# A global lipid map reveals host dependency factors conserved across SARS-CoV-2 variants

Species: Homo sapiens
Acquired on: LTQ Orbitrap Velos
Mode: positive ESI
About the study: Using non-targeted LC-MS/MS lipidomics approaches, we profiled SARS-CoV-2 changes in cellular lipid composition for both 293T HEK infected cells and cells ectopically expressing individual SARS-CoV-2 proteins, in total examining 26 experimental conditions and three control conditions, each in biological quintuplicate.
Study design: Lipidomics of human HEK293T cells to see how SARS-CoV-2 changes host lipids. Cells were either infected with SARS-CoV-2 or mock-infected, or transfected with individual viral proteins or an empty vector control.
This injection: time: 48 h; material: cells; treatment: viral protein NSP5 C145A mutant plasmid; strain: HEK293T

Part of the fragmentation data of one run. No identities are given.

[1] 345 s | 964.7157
233.099=0.184
291.060=0.221
349.195=0.151
407.114=0.202
465.179=0.132
483.361=0.035
523.338=0.107
581.321=0.090
599.369=0.039
639.504=0.048
657.338=0.032
697.643=0.054
889.623=0.057
945.686=0.068
946.463=0.092
947.545=1.000

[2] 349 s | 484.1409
136.002=0.036
167.987=0.313
223.138=0.032
224.129=0.057
255.189=0.034
272.061=0.168
287.153=0.073
301.214=0.156
302.196=1.000
333.136=0.148
349.164=0.039
380.103=0.053
436.221=0.405
466.279=0.070
467.506=0.043

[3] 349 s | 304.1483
109.117=0.040
119.111=0.054
122.121=0.079
147.193=0.059
161.162=0.059
163.067=0.033
177.212=0.059
179.224=0.048
219.149=0.033
222.054=1.000
245.246=0.680
247.200=0.073
257.243=0.301
259.207=0.163
276.348=0.061
285.308=0.456

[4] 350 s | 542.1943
117.091=0.124
129.002=0.075
146.911=0.077
155.994=0.062
167.993=0.083
180.841=0.059
184.074=1.000
189.830=0.062
208.010=0.061
240.230=0.106
253.959=0.058
269.947=0.062
288.122=0.067
320.152=0.062
343.795=0.062
374.008=0.080
434.329=0.062
449.110=0.069
456.128=0.078
456.540=0.065

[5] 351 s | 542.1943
125.128=0.052
137.151=0.055
184.159=0.453
198.175=0.043
202.226=0.049
205.157=0.070
239.219=0.050
241.280=0.074
259.187=0.047
269.933=0.052
275.330=0.046
286.249=0.047
291.926=0.054
315.208=0.044
319.219=0.060
355.336=0.053
379.039=0.118
387.233=0.092
406.389=0.064
407.684=0.056
415.480=0.051
416.784=0.054
455.437=0.054
467.274=0.053
479.362=0.049
483.341=0.511
484.243=1.000
494.205=0.146
495.557=0.109
506.469=0.077
512.894=0.049
514.393=0.079
519.961=0.080
523.619=0.508
524.501=0.631
525.606=0.501

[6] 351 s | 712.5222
157.017=1.000
159.116=0.053
173.080=0.080
175.148=0.091
215.086=0.577
231.057=0.123
233.190=0.082
271.147=0.061
273.103=0.211
289.129=0.044
331.320=0.112
347.240=0.040
389.319=0.034
405.370=0.043
407.160=0.039
635.065=0.035
654.506=0.054
693.793=0.042
694.630=0.106
695.512=0.061

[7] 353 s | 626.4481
133.061=0.035
157.069=1.000
159.139=0.036
175.213=0.077
203.101=0.048
215.024=0.386
233.153=0.065
261.068=0.035
273.159=0.162
291.311=0.032
331.249=0.063
435.323=0.039
488.404=0.118
568.243=0.032
581.410=0.081
608.713=0.048
609.531=0.063

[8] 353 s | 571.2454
161.123=0.031
175.221=0.083
233.240=0.052
283.273=0.043
301.039=0.054
309.261=0.042
327.335=0.073
337.226=0.034
371.370=0.056
377.734=0.052
412.416=0.056
422.286=0.064
452.417=0.031
458.946=0.063
460.377=0.078
465.314=0.044
466.395=0.044
483.374=0.066
484.227=0.770
485.527=0.033
489.469=0.041
494.359=0.030
499.291=0.034
510.608=0.060
511.502=0.066
512.762=0.046
513.450=0.078
530.373=0.031
534.534=0.079
535.779=0.037
548.982=0.045
552.827=0.449
553.534=1.000
554.584=0.489
557.399=0.032
562.487=0.081

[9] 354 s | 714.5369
157.034=0.303
175.062=0.073
215.032=0.197
233.129=0.075
273.169=0.090
291.047=0.065
331.306=0.061
349.202=0.052
389.294=0.043
407.294=0.037
425.275=0.034
465.404=0.038
483.333=0.036
695.620=0.057
696.802=0.304
697.519=1.000

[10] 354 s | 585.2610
157.159=0.078
233.255=0.044
250.765=0.062
306.680=0.051
325.312=0.044
339.270=0.058
417.251=0.043
422.473=0.071
431.831=0.043
439.486=0.070
444.180=0.102
445.415=0.044
457.316=0.162
458.363=0.091
484.163=1.000
485.296=0.053
486.421=0.142
495.567=0.067
503.341=0.096
522.151=0.094
523.471=0.062
524.397=0.046
525.413=0.079
527.425=0.304
529.360=0.069
537.595=0.067
541.451=0.076
543.331=0.051
547.177=0.043
549.351=0.049
550.497=0.045
557.576=0.082
566.463=0.116
567.381=0.644
568.424=0.182
573.897=0.123

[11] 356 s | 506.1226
265.292=0.069
292.318=0.066
305.323=0.057
308.283=0.055
338.310=0.112
339.212=0.132
341.318=0.146
342.316=0.289
344.377=0.068
361.384=0.053
372.294=0.064
391.234=0.053
400.168=0.123
401.344=0.146
403.374=0.099
405.276=0.118
406.360=0.157
413.357=0.076
417.205=0.325
418.338=0.491
419.441=0.334
423.444=0.144
424.321=0.145
429.365=0.067
432.371=0.059
443.447=0.110
446.375=0.206
447.358=1.000
448.332=0.612
469.334=0.081
470.148=0.137
473.339=0.229
474.413=0.076
477.345=0.058
487.400=0.798
488.416=0.872

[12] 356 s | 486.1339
105.070=0.196
136.022=0.632
137.025=0.158
138.018=0.337
177.037=0.129
178.041=0.047
179.032=0.068
193.032=0.135
194.035=0.063
195.027=0.080
197.097=0.143
209.097=0.069
222.105=0.040
223.112=0.144
224.120=0.423
225.123=0.142
226.126=0.063
255.084=0.088
257.079=0.055
271.079=0.349
272.083=0.227
273.074=0.279
287.144=1.000
288.147=0.403
289.150=0.253
302.167=0.288
303.170=0.106
304.174=0.077
349.126=0.798
350.130=0.459
351.126=0.939
364.065=0.067
436.174=0.211
437.177=0.078
438.175=0.364
468.129=0.099

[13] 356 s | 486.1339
168.006=0.125
168.966=0.099
170.009=0.309
223.094=0.045
224.132=0.090
257.106=0.038
272.103=0.050
273.162=0.089
274.067=0.145
287.213=0.077
301.218=0.193
302.199=1.000
303.181=0.389
304.175=0.296
333.245=0.077
334.189=0.049
335.240=0.085
382.131=0.069
436.220=0.166
437.292=0.092
438.235=0.356
467.276=0.039
468.223=0.097

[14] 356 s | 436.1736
105.034=0.248
205.133=0.059
268.224=0.086
273.333=0.069
274.269=0.085
303.258=0.143
304.305=0.130
305.177=0.074
311.276=0.081
331.191=0.168
332.207=0.385
335.329=0.064
344.186=0.273
345.217=0.078
349.359=0.077
353.306=0.094
354.288=0.064
355.327=0.204
358.262=0.100
361.329=0.098
375.415=0.102
376.235=0.120
378.353=0.158
390.310=0.097
391.241=0.073
394.347=0.070
395.678=0.076
399.478=0.109
401.411=0.135
403.806=0.068
407.340=0.065
408.363=0.072
417.317=1.000
418.336=0.712
419.296=0.188
427.869=0.071

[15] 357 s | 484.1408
167.996=0.347
223.153=0.035
224.180=0.055
255.106=0.032
272.067=0.175
287.197=0.073
301.251=0.177
302.226=1.000
333.153=0.141
349.155=0.034
380.149=0.057
436.267=0.422
466.240=0.057

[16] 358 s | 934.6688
203.018=0.277
217.256=0.054
231.163=0.138
233.157=1.000
261.074=0.107
289.154=0.054
291.165=0.564
293.342=0.051
319.216=0.119
348.406=0.053
349.247=0.316
407.232=0.323
425.305=0.067
435.452=0.056
465.221=0.288
493.116=0.052
523.259=0.116
551.268=0.069
569.453=0.055
579.957=0.061
581.276=0.161
586.258=0.049
639.357=0.077
663.728=0.058
696.676=0.052
707.513=0.047
724.117=0.048
841.451=0.065
859.405=0.112
889.530=0.060
892.500=0.097
898.770=0.062
915.208=0.084
916.406=0.535
917.222=0.635
917.823=0.625

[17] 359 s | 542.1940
233.204=0.125
262.202=0.150
275.175=0.122
306.269=0.103
311.169=0.063
320.003=0.063
347.358=0.058
351.358=0.224
375.275=0.092
386.377=0.096
395.188=0.080
399.304=0.173
400.209=0.039
405.289=0.084
425.925=0.206
427.128=0.132
435.488=0.306
437.535=0.069
441.415=0.109
459.471=0.111
467.543=0.137
469.563=0.069
478.242=0.081
478.908=0.234
480.177=0.068
483.193=0.037
484.167=1.000
488.070=0.354
496.512=0.044
497.113=0.035
498.372=0.068
506.394=0.198
519.519=0.070
523.417=0.327
524.620=0.491
525.270=0.147

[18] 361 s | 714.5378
157.044=0.273
215.026=0.179
233.211=0.092
273.219=0.105
291.051=0.066
330.980=0.083
367.239=0.031
389.149=0.035
407.363=0.033
696.043=0.095
697.408=1.000

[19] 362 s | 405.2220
105.134=0.049
195.233=0.032
218.156=0.037
235.012=0.047
299.182=0.061
300.320=0.101
307.223=0.032
321.061=0.031
323.144=0.050
325.352=0.090
327.243=1.000
329.405=0.032
347.357=0.061
359.387=0.119
363.350=0.115
367.327=0.059
369.375=0.092
387.300=0.481
388.313=0.035
389.385=0.042
396.117=0.188
396.785=0.043

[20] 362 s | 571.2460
371.408=0.086
372.323=0.043
466.476=0.034
475.427=0.034
484.139=0.194
489.296=0.041
495.142=0.043
513.438=0.070
527.088=0.033
535.395=0.031
552.757=0.114
553.568=0.931
554.508=1.000

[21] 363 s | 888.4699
233.122=0.035
325.083=0.036
419.292=0.119
493.240=1.000
569.322=0.050
703.373=0.515
719.353=0.032
736.022=0.038
737.175=0.160
776.797=0.157
777.447=0.671
804.530=0.048
828.447=0.062
830.325=0.054
835.495=0.032
842.493=0.038
847.656=0.052
863.502=0.042
870.433=0.093
871.487=0.159
879.505=0.036

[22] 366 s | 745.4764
157.124=0.238
215.222=0.118
246.159=0.113
281.276=0.068
287.150=0.150
350.262=0.083
385.470=0.124
402.353=0.162
422.295=0.135
440.513=0.102
457.420=0.117
485.359=0.101
493.374=0.180
496.173=0.096
502.560=0.066
517.509=0.109
519.436=0.181
523.366=0.100
557.651=0.101
560.352=0.098
567.159=0.174
585.338=0.112
642.817=0.126
663.531=0.078
668.449=0.066
670.359=0.089
673.448=0.135
683.036=0.119
685.673=0.523
686.654=1.000
687.466=0.157
701.369=0.090
710.513=0.155
726.440=0.100
727.513=0.545
728.645=0.155

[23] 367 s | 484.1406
167.983=0.223
224.102=0.047
272.049=0.123
287.160=0.043
301.232=0.098
302.178=0.637
333.159=0.086
380.106=0.046
436.235=0.265
466.219=0.095
467.365=1.000

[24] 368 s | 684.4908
157.159=1.000
159.167=0.083
175.148=0.070
203.211=0.057
215.125=0.326
233.117=0.058
261.265=0.044
271.088=0.042
273.171=0.190
275.189=0.032
291.102=0.110
319.316=0.084
331.353=0.133
389.659=0.117
395.322=0.061
435.390=0.045
473.541=0.043
551.354=0.055
599.487=0.033
604.444=0.033
626.455=0.059
639.315=0.149
646.616=0.053
652.342=0.077
666.813=0.067
667.763=0.035

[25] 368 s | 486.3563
168.015=0.132
168.997=0.088
169.957=0.312
223.068=0.032
224.142=0.073
257.088=0.050
273.199=0.058
274.024=0.181
287.241=0.099
301.213=0.174
302.159=1.000
303.185=0.304
304.189=0.282
333.172=0.101
334.294=0.031
335.159=0.102
351.228=0.034
382.163=0.106
399.277=0.264
428.399=0.034
436.231=0.187
438.210=0.385
468.334=0.478
469.387=0.867

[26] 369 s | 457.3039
129.092=0.048
193.194=0.034
211.107=0.148
229.125=0.365
311.245=0.046
329.259=0.230
339.224=0.160
357.173=0.260
399.302=0.279
421.294=0.171
439.305=1.000
440.193=0.035

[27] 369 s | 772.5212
157.146=0.093
175.079=0.080
199.135=0.035
213.958=0.040
215.137=0.138
216.206=0.063
227.117=0.034
233.135=0.076
273.087=0.131
289.222=0.045
291.261=0.061
311.156=0.038
326.276=0.035
423.162=0.040
457.358=0.087
465.356=0.092
472.397=0.038
523.342=0.052
557.410=0.039
561.282=0.058
563.617=0.039
639.504=0.124
644.458=0.034
648.531=0.056
657.730=0.034
667.438=0.109
673.027=0.109
682.203=0.057
685.492=0.705
690.870=0.053
737.427=0.062
742.959=0.054
753.611=0.106
754.667=0.558
755.596=1.000
760.962=0.048

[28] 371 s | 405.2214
105.059=0.088
301.182=0.152
302.329=0.067
327.149=1.000
368.362=0.038
386.849=0.120
396.345=0.134

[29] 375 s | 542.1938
133.114=0.058
260.150=0.275
275.230=0.055
287.286=0.047
293.916=0.085
310.302=0.045
327.283=0.064
337.139=0.043
357.315=0.054
366.342=0.048
373.323=0.048
375.282=0.084
377.279=0.061
378.370=0.071
392.286=0.049
398.450=0.055
417.439=0.047
419.258=0.060
420.229=0.188
421.140=0.051
441.295=0.332
455.360=0.180
459.292=0.042
479.106=0.087
483.507=0.214
484.335=0.284
495.525=0.130
496.262=0.052
497.236=0.047
501.351=0.047
505.290=0.047
523.321=0.194
524.423=1.000
525.483=0.316
530.619=0.063
533.210=0.127

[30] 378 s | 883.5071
327.157=0.051
356.147=0.049
553.626=0.047
581.464=0.073
582.425=0.041
611.532=0.041
635.979=0.038
668.551=0.077
669.630=0.047
700.489=0.060
704.326=0.060
707.434=0.099
741.999=0.063
750.645=0.069
765.753=0.044
781.503=0.095
789.627=0.038
791.559=0.046
793.859=0.063
798.383=0.068
800.854=0.051
806.226=0.050
811.875=0.045
823.421=0.053
824.674=0.168
825.571=1.000
829.733=0.049
838.032=0.047
838.650=0.053
847.393=0.082
853.234=0.043
864.641=0.150
865.834=0.261
866.693=0.062
868.574=0.065
869.218=0.039
